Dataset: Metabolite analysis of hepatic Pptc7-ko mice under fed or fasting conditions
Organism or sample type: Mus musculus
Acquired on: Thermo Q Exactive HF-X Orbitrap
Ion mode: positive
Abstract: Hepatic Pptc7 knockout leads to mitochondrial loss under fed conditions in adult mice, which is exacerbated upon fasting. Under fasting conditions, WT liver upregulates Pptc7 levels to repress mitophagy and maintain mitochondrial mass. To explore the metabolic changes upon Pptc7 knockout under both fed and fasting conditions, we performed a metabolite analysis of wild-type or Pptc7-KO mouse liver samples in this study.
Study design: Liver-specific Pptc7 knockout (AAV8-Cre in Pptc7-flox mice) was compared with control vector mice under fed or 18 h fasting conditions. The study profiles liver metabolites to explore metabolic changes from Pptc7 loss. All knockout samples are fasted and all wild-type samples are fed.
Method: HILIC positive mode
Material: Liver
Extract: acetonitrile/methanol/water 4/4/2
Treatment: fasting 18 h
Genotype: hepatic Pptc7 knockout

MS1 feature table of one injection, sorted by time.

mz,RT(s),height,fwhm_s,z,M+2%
318.077,501,3.0e5,10,-,-
101.071,502,7.5e5,13,-,-
277.100,502,7.3e5,7,1,15
115.087,502,5.9e5,11,-,-
255.118,502,4.8e5,7,-,-
386.866,502,4.6e5,3,2,-
329.142,502,4.2e5,5,-,-
534.313,502,3.3e5,6,-,-
236.074,502,3.0e5,8,-,-
217.092,503,1.1e6,8,1,-
192.039,503,7.9e5,8,-,-
271.096,503,5.0e5,6,-,-
364.151,503,4.6e5,5,-,-
133.099,503,4.1e5,6,-,-
405.128,503,4.0e5,7,-,-
342.169,503,2.8e5,5,-,-
173.128,503,2.1e6,7,1,-
74.072,503,9.3e5,4,-,-
231.084,503,6.4e5,8,-,-
192.159,503,3.2e5,4,-,-
218.175,504,2.2e6,7,1,-
750.521,504,1.2e6,5,1,14
316.211,504,7.5e5,7,1,-
200.074,504,6.7e5,4,-,-
844.523,504,3.7e5,3,-,-
502.279,504,3.6e5,5,1,-
583.293,505,5.6e5,4,1,-
245.222,505,5.4e5,5,-,-
170.128,505,5.3e5,19,-,-
529.980,505,3.3e5,4,2,-
145.097,505,3.1e5,4,-,-
623.347,505,3.0e5,6,1,-
578.338,505,2.9e5,4,-,-
330.227,505,2.8e5,5,-,-
177.102,505,1.9e6,3,1,-
190.097,505,5.6e5,3,-,-
173.071,505,5.3e5,3,-,-
85.077,505,4.2e5,10,-,-
235.107,505,2.9e5,3,-,-
112.087,506,7.4e5,13,-,-
748.542,506,4.4e5,5,1,-
258.170,506,3.1e5,7,-,-
148.025,507,1.8e6,11,1,-
194.121,507,7.7e5,3,-,-
820.523,507,3.3e5,8,-,-
280.154,508,4.1e5,4,-,-
199.101,509,3.0e5,5,-,-
169.985,510,4.7e5,6,-,-
191.040,510,3.8e5,9,-,-
192.102,510,3.4e5,4,-,-
175.146,511,5.1e5,5,-,-
434.312,511,4.7e5,7,1,-
220.118,511,2.9e5,4,-,-
249.061,512,5.5e5,5,-,-
284.098,513,1.3e6,6,1,-
159.091,513,1.1e6,5,-,-
265.177,513,7.8e5,7,1,-
158.084,513,3.4e5,5,-,-
304.211,513,1.7e6,3,1,-
168.149,513,1.7e6,4,1,-
268.151,513,1.1e6,4,1,-
152.056,513,1.1e6,5,-,-
98.097,513,1.1e6,4,-,-
216.120,513,8.9e5,3,-,-
194.138,513,8.7e5,3,-,-
306.080,513,5.8e5,5,-,-
231.083,513,3.8e5,5,-,-
253.238,513,3.6e5,11,1,-
613.281,513,2.9e5,3,-,-
101.071,514,3.3e6,3,-,-
87.100,514,1.1e6,6,-,-
302.196,514,1.0e6,5,-,-
69.070,514,3.0e5,5,-,-
126.066,514,2.9e5,3,-,-
108.081,514,2.8e5,4,-,-
139.098,515,1.6e6,3,-,-
234.196,515,1.0e6,3,1,-
120.102,515,8.3e5,3,-,-
100.087,515,6.9e5,38,-,-
217.092,515,6.3e5,5,-,-
277.100,515,5.9e5,5,-,-
192.039,515,4.7e5,7,-,-
599.547,515,3.4e5,3,2,-
114.103,515,3.1e5,3,-,-
113.107,515,3.0e5,11,-,-
255.118,515,2.8e5,6,-,-
293.078,516,1.1e6,5,-,-
334.054,516,7.4e5,5,-,-
220.180,516,4.9e5,13,-,-
416.057,516,2.8e5,4,-,-
140.118,516,2.8e5,5,-,-
199.001,517,1.8e6,48,-,-
271.972,518,3.5e5,47,-,-
199.999,519,2.4e6,68,1,-
200.996,520,7.5e5,37,-,-
623.348,520,5.8e5,5,1,-
281.951,520,3.7e5,33,-,-
158.117,521,9.5e5,7,1,-
206.027,521,6.2e5,38,-,-
621.332,521,4.9e5,4,1,-
597.332,521,4.0e5,5,1,-
174.160,521,3.9e5,7,-,-
433.004,521,2.9e5,34,-,-
216.120,522,5.0e5,6,-,-
164.074,522,5.4e5,5,-,-
130.086,523,7.0e5,6,-,-
701.409,524,3.0e5,23,-,-
351.001,525,6.4e5,34,-,-
268.998,526,3.2e6,47,-,-
202.118,526,1.5e6,7,1,-
224.100,526,3.3e5,6,-,-
189.970,526,3.2e5,62,-,-
189.134,527,3.4e5,4,-,-
154.084,527,4.8e5,6,-,-
190.155,527,3.1e5,6,-,-
254.136,532,2.6e6,6,1,-
133.032,532,1.1e6,7,-,-
194.022,532,7.6e5,7,-,-
104.053,532,3.3e5,6,-,-
102.055,532,3.3e5,33,-,-
282.119,532,1.9e6,4,1,-
130.086,532,6.8e5,7,1,-
102.037,532,5.1e5,7,-,-
169.986,532,4.3e5,3,-,-
191.040,532,3.5e5,3,-,-
265.177,534,3.4e5,16,-,-
288.180,534,3.2e5,4,-,-
539.220,536,3.5e5,4,-,-
344.984,536,2.0e6,34,1,-
247.003,536,1.8e6,36,-,-
420.970,536,8.6e5,33,1,-
329.006,536,7.4e5,34,-,-
364.016,536,6.2e5,34,-,-
426.987,536,5.7e5,34,-,-
404.992,536,4.8e5,34,1,18
183.061,536,3.7e5,53,-,-
103.087,538,5.2e5,5,-,-
430.316,538,4.3e5,5,1,-
263.031,539,5.0e5,39,1,-
187.998,539,2.9e5,34,-,-
223.058,540,6.1e5,58,-,-
178.086,542,2.9e5,6,-,-
105.996,542,2.8e5,64,-,-
202.155,542,7.5e5,6,1,-
166.083,542,5.4e5,6,-,-
74.097,543,9.0e5,18,-,-
128.953,543,3.0e5,35,-,-
276.180,544,1.1e6,5,1,-
98.060,544,3.7e5,5,-,-
206.077,544,2.2e6,64,-,-
304.007,544,1.0e6,35,-,-
297.990,544,8.8e5,36,-,-
379.993,544,7.5e5,33,1,-
338.967,544,6.7e5,33,-,-
199.039,544,5.0e5,48,-,-
124.024,544,4.5e5,63,-,-
278.955,544,4.1e5,35,-,-
184.045,544,3.5e5,53,-,-
339.017,545,8.3e5,35,-,-
169.986,545,4.9e5,3,-,-
502.973,545,4.0e5,33,1,-
230.124,545,2.9e5,4,-,-
178.144,546,2.0e6,4,1,-
107.967,546,7.4e5,11,-,-
154.134,546,2.8e5,38,-,-
180.978,547,1.3e6,40,1,-
323.039,547,7.5e5,38,-,-
225.207,547,5.9e5,22,-,-
662.339,547,3.0e5,10,2,-
188.175,548,4.5e5,23,-,-
244.111,548,4.3e5,4,-,-
148.097,548,2.9e5,6,-,-
144.048,548,5.1e5,5,-,-
122.071,549,1.4e6,5,-,-
157.097,549,5.5e5,4,-,-
166.054,549,4.3e5,49,-,-
684.353,549,3.2e5,7,2,-
245.149,549,3.2e5,5,-,-
139.050,549,3.2e5,4,-,-
241.049,549,9.8e5,52,-,-
188.110,549,9.7e5,7,1,-
139.018,549,7.7e5,60,-,-
706.365,549,2.9e5,6,2,-
686.135,549,2.9e5,5,2,-
117.772,549,2.8e5,4,-,-
74.097,551,1.8e6,10,-,-
274.164,551,4.5e5,7,-,-
118.169,551,2.9e6,3,-,-
118.002,551,2.8e6,4,-,-
211.099,551,8.8e5,4,-,-
140.175,551,7.6e5,3,-,-
139.960,551,7.5e5,5,-,-
102.055,552,4.6e5,24,-,-
382.190,552,3.9e5,5,-,-
117.435,552,3.2e5,3,-,-
118.401,552,1.3e6,3,-,-
117.773,552,1.2e6,3,-,-
251.196,552,7.5e5,5,-,-
218.149,552,7.4e5,7,-,-
139.663,552,3.8e5,4,-,-
189.123,552,2.9e5,7,-,-
298.057,553,2.8e6,6,1,-
222.071,553,1.3e6,6,-,-
258.144,553,1.1e6,4,-,-
380.059,553,1.0e6,6,-,-
141.065,553,9.9e5,6,-,-
339.137,553,4.0e5,4,-,-
203.076,553,3.3e5,7,-,-
279.128,553,3.1e5,4,-,-
244.053,553,3.1e5,5,-,-
415.122,553,2.9e5,4,-,-
234.027,553,2.9e5,4,-,-
119.083,554,3.1e6,7,-,-
162.050,554,3.0e6,7,-,-
273.120,554,2.4e6,4,-,-
333.132,554,1.9e6,4,-,-
200.076,554,1.3e6,5,-,-
241.103,554,1.3e6,5,1,-
159.112,554,9.5e5,4,-,-
185.021,554,8.2e5,55,-,-
279.062,554,7.7e5,7,-,-
132.138,554,7.6e5,8,-,-
415.135,554,7.5e5,3,-,-
162.076,554,6.0e5,29,-,-
195.599,554,5.8e5,4,-,-
374.042,554,5.3e5,7,-,-
317.155,554,5.1e5,3,-,-
263.084,554,5.1e5,7,-,-
217.165,554,4.8e5,8,-,-
320.039,554,4.5e5,7,-,-
431.100,554,3.7e5,5,-,-
275.052,554,3.2e5,5,-,-
304.074,554,3.1e5,8,-,-
244.583,554,2.8e5,3,-,-
282.079,554,7.8e5,6,-,-
180.086,554,6.9e5,17,-,-
157.573,554,4.6e5,5,-,-
208.075,554,3.9e5,11,-,-
137.059,554,3.5e5,4,-,-
358.065,554,2.8e5,6,-,-
118.019,555,6.1e5,5,-,-
118.153,555,5.2e5,6,-,-
222.183,555,3.2e5,4,-,-
104.071,555,3.0e5,9,-,-
278.054,555,3.0e5,17,-,-
118.169,556,8.3e5,2,-,-
104.051,556,6.6e5,3,-,-
225.072,556,4.2e5,51,-,-
104.368,557,1.1e6,5,-,-
104.163,557,5.8e5,4,-,-
402.284,557,3.3e5,6,-,-
167.048,557,1.8e6,60,-,-
106.114,557,1.2e6,11,-,-
282.013,557,4.8e5,50,-,-
104.127,558,9.3e5,13,-,-
320.064,558,7.4e5,13,-,-
263.061,558,8.0e5,8,-,-
183.024,558,2.9e5,52,-,-
140.002,559,3.1e6,60,-,-
279.038,559,1.4e6,13,-,-
200.023,560,1.2e6,42,-,-
103.847,560,1.0e6,10,-,-
138.055,560,6.4e5,5,-,-
160.037,560,5.9e5,4,-,-
182.025,560,3.2e5,47,-,-
103.568,560,3.4e5,9,-,-
104.651,560,3.0e5,7,-,-
184.003,560,2.8e5,12,-,-
167.154,561,1.1e6,63,-,-
203.052,561,1.1e6,8,-,-
380.255,561,8.0e5,4,-,-
225.029,561,4.4e5,80,-,-
240.120,562,6.5e5,6,-,-
104.052,562,5.7e5,2,-,-
83.061,563,3.1e6,2,-,-
135.121,564,2.5e6,6,1,-
103.848,564,8.8e5,5,-,-
495.156,564,3.5e5,3,-,-
105.042,565,3.1e6,9,-,-
136.076,565,1.0e6,4,-,-
165.054,565,8.7e5,4,-,-
420.970,565,5.2e5,7,-,-
329.006,565,3.1e5,19,-,-
226.045,565,2.9e5,4,-,-
278.955,565,2.9e5,4,-,-
138.058,565,2.8e5,8,-,-
207.079,565,4.9e5,9,-,-
104.040,567,9.3e5,4,-,-
84.081,567,7.4e5,4,1,-
400.268,568,5.0e5,6,1,-
138.058,568,2.9e5,7,-,-
74.061,568,2.8e5,22,-,-
130.050,568,2.7e6,4,1,-
233.050,568,1.0e6,5,-,-
172.060,568,8.4e5,5,-,-
171.076,568,5.7e5,4,-,-
84.045,568,5.5e5,6,-,-
260.149,569,2.7e6,6,1,-
86.097,569,1.2e6,38,-,-
174.050,569,4.2e5,5,-,-
104.071,570,1.5e6,4,1,-
148.097,570,3.6e5,6,-,-
139.123,573,3.2e5,49,-,-
119.081,573,3.1e5,7,-,-
105.043,574,3.6e6,36,-,-
104.039,575,9.0e5,2,-,-
104.177,575,9.0e5,5,-,-
88.076,575,1.0e6,2,-,-
159.076,575,8.1e5,5,-,-
262.077,575,5.2e5,6,-,-
79.990,577,3.2e5,32,-,-
240.095,577,3.5e6,5,1,-
218.113,577,2.8e6,5,1,-
201.087,577,2.5e6,5,1,-
225.207,577,8.6e5,40,-,-
176.011,577,3.1e5,5,-,-
688.155,578,3.8e5,4,1,-
829.554,579,3.0e5,4,1,-
268.998,579,1.2e6,24,-,-
69.045,579,2.8e5,10,-,-
74.097,580,1.4e6,14,-,-
374.253,580,8.3e5,6,1,-
201.196,580,3.7e5,35,1,-
124.087,581,7.2e5,29,-,-
104.176,581,6.6e5,5,-,-
104.038,581,5.1e5,7,-,-
128.953,581,4.0e5,19,-,-
199.090,582,4.4e5,7,-,-
220.069,582,3.3e5,7,-,-
136.087,582,3.0e5,5,-,-
95.061,582,8.2e5,9,-,-
164.128,582,3.3e5,8,-,-
174.123,583,2.2e6,6,1,-
158.128,583,7.7e5,7,-,-
163.047,583,6.5e5,4,-,-
455.126,583,6.3e5,4,1,-
270.112,583,2.9e5,5,-,-
519.115,583,2.8e5,4,-,-
202.038,583,2.8e5,5,-,-
148.034,584,2.0e6,10,1,-
105.068,584,4.4e5,5,-,-
497.133,584,4.1e5,5,1,-
243.065,584,3.6e5,6,-,-
73.077,584,3.0e5,5,-,-
378.132,584,3.5e5,5,-,-
188.103,585,2.9e5,4,-,-
277.047,586,4.9e5,5,-,-
160.034,586,2.8e6,5,1,-
157.097,586,1.8e6,5,1,-
255.065,586,9.7e5,5,1,-
685.434,586,9.0e5,23,1,11
214.038,586,4.9e5,5,-,-
418.279,587,4.4e5,4,1,-
298.106,587,4.1e5,4,-,-
220.999,587,2.9e5,3,-,-
205.025,588,3.4e6,5,-,-
218.175,588,2.0e6,6,1,-
778.515,588,1.3e6,6,1,8
227.007,588,5.9e5,4,-,-
228.086,588,5.4e5,5,-,-
80.050,590,3.6e5,5,-,-
132.065,590,3.2e5,5,-,-
372.237,590,2.6e6,5,1,3
212.095,590,1.9e6,30,1,-
721.506,590,1.5e6,12,1,11
155.042,590,1.3e6,5,-,-
119.090,590,1.3e6,15,-,-
122.081,590,1.1e6,8,1,-
234.077,590,8.2e5,10,1,-
145.097,590,7.6e5,5,-,-
766.515,590,6.4e5,3,1,-
173.092,590,5.4e5,6,-,-
221.003,590,4.7e5,6,-,-
298.164,590,4.5e5,5,-,-
255.145,590,3.9e5,3,-,-
305.120,590,3.3e5,5,-,-
288.253,590,3.1e5,23,-,-
424.341,590,2.9e5,17,1,-
186.073,590,2.8e5,6,-,-
120.048,590,2.8e5,11,-,-
143.081,591,1.9e6,4,1,-
473.264,591,4.2e5,19,-,-
406.131,591,3.1e5,7,-,-
123.055,592,1.2e6,8,-,-
780.550,592,1.3e6,3,1,-
828.550,592,7.8e5,3,1,-
804.550,592,6.5e5,3,1,-
100.087,592,5.6e5,24,-,-
191.040,592,4.3e5,4,-,-
169.986,592,4.1e5,3,-,-
978.318,593,1.4e6,4,1,16
122.081,593,8.3e5,10,-,-
190.025,593,1.3e6,4,-,-
74.097,593,1.2e6,15,-,-
153.033,593,7.4e5,5,-,-
976.304,594,3.0e6,3,1,-
176.164,594,2.2e6,18,-,-
370.222,594,1.1e6,7,1,-
320.206,594,7.1e5,10,1,-
998.286,594,6.0e5,3,1,-
